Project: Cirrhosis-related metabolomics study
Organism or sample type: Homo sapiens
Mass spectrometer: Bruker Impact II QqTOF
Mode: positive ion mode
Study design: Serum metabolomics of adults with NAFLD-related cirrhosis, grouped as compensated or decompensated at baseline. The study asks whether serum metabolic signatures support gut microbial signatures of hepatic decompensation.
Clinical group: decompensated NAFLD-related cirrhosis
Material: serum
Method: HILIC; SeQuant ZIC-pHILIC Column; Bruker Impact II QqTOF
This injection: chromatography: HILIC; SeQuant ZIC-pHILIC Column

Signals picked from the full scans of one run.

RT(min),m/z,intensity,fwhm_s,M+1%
5.46,788.544,1.1e3,21,-
5.46,859.191,1.1e3,26,-
5.46,785.207,1.1e3,41,-
5.46,970.664,1.1e3,27,-
5.46,815.364,1.1e3,29,-
5.46,883.203,1.0e3,38,-
5.46,952.656,1.0e3,21,-
5.46,892.009,1.0e3,21,-
5.46,811.727,9.8e2,15,123
5.46,915.032,9.7e2,21,-
5.46,832.578,9.7e2,29,-
5.51,841.580,2.0e3,24,-
5.51,780.205,2.0e3,29,-
5.51,784.576,2.0e3,27,-
5.51,804.553,1.9e3,38,-
5.51,795.551,1.8e3,41,-
5.51,897.621,1.8e3,24,-
5.51,777.869,1.8e3,41,-
5.51,853.588,1.8e3,38,-
5.51,772.530,1.7e3,21,90
5.51,862.591,1.7e3,29,-
5.51,770.202,1.7e3,29,90
5.51,816.561,1.7e3,24,-
5.51,789.718,1.7e3,44,89
5.51,859.593,1.7e3,26,-
5.51,859.793,1.6e3,18,-
5.51,806.725,1.6e3,32,120
5.51,784.878,1.6e3,38,-
5.51,775.537,1.6e3,50,-
5.51,891.616,1.6e3,27,-
5.51,891.813,1.6e3,21,-
5.51,874.201,1.6e3,26,-
5.51,765.366,1.6e3,29,113
5.51,883.006,1.6e3,18,-
5.51,729.008,1.6e3,21,82
5.51,879.606,1.5e3,35,71
5.51,880.206,1.5e3,27,-
5.51,865.397,1.5e3,32,-
5.51,877.201,1.5e3,29,-
5.51,719.330,1.5e3,18,-
5.51,733.843,1.5e3,38,73
5.51,833.170,1.5e3,32,-
5.51,885.609,1.5e3,29,-
5.51,755.523,1.5e3,38,102
5.51,760.363,1.4e3,47,110
5.51,745.687,1.4e3,35,104
5.51,923.636,1.4e3,29,-
5.51,871.201,1.4e3,44,-
5.51,853.787,1.4e3,32,-
5.51,845.581,1.4e3,32,-
5.51,741.513,1.4e3,44,-
5.51,867.998,1.4e3,32,-
5.51,743.846,1.4e3,50,-
5.51,826.568,1.4e3,24,-
5.51,709.330,1.4e3,59,103
5.51,844.984,1.4e3,41,-
5.51,811.562,1.4e3,38,98
5.51,912.629,1.4e3,24,-
5.51,799.551,1.4e3,38,-
5.51,743.681,1.4e3,38,-
5.51,847.783,1.3e3,32,-
5.51,767.534,1.3e3,53,113
5.51,775.362,1.3e3,24,-
5.51,716.668,1.3e3,35,-
5.51,821.732,1.3e3,21,-
5.51,868.597,1.3e3,41,-
5.51,733.666,1.3e3,44,84
5.51,839.576,1.3e3,27,-
5.51,909.623,1.3e3,15,-
5.51,871.600,1.3e3,35,-
5.51,819.231,1.3e3,29,-
5.51,867.797,1.2e3,21,-
5.51,704.823,1.2e3,41,-
5.51,900.424,1.2e3,26,-
5.51,799.720,1.2e3,35,-
5.51,787.379,1.2e3,32,-
5.51,880.005,1.2e3,35,-
5.51,903.219,1.2e3,21,-
5.51,784.711,1.2e3,44,184
5.51,740.513,1.2e3,41,105
5.51,836.381,1.1e3,41,-
5.51,721.338,1.1e3,64,-
5.51,771.532,1.1e3,32,-
5.51,812.762,1.1e3,26,-
5.51,797.055,1.1e3,24,117
5.51,779.541,1.1e3,21,-
5.51,835.572,1.0e3,24,-
5.51,738.344,1.0e3,21,131
5.51,785.532,1.0e3,18,-
5.51,824.769,9.4e2,18,-
5.56,701.558,2.6e3,95,-
5.56,972.670,1.8e3,32,-
5.56,746.184,1.8e3,47,105
5.56,868.196,1.5e3,35,-
5.56,876.607,1.5e3,38,-
5.56,765.859,1.4e3,35,-
5.56,724.335,1.3e3,41,-
5.56,797.211,1.3e3,38,107
5.56,836.168,1.2e3,18,-
5.56,889.010,1.0e3,18,-
